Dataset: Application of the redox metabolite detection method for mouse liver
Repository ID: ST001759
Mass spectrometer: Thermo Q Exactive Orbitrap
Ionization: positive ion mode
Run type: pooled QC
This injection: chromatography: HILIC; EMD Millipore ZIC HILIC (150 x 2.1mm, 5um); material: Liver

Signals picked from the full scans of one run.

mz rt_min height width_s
104.107 11.35 2.7e6 24
74.097 11.46 2.6e6 9
139.018 11.46 1.9e5 7
128.954 11.61 6.5e5 24
139.018 11.61 2.1e5 13
136.950 11.61 1.2e5 112
613.159 11.82 1.5e6 15
635.142 11.82 4.1e5 13
657.124 11.82 1.5e5 13
651.106 11.82 9.5e4 13
307.083 11.86 3.6e5 15
669.079 11.86 1.9e5 18
74.097 11.90 2.1e6 9
164.921 11.90 1.2e5 22
203.150 11.97 1.2e5 22
130.159 12.04 3.5e5 18
284.991 12.12 7.9e4 24
243.965 12.15 5.4e5 22
464.941 12.15 1.8e5 18
499.951 12.15 8.0e4 20
320.001 12.19 1.9e5 26
139.018 12.19 1.8e5 11
318.967 12.23 1.5e5 31
283.957 12.30 1.8e5 28
74.097 12.48 2.5e6 15
128.954 12.52 7.9e5 13
144.982 12.55 2.3e5 138
298.187 12.55 1.2e5 22
139.018 12.63 2.3e5 15
96.957 12.63 9.2e4 367
128.954 12.66 8.8e5 9
116.071 12.81 3.5e5 11
74.097 12.85 2.6e6 42
189.160 12.85 4.5e5 18
130.159 12.85 4.1e5 81
133.097 12.88 2.4e5 20
115.087 12.88 9.5e4 24
139.018 12.92 2.5e5 18
139.018 13.07 2.5e5 9
128.954 13.21 8.4e5 22
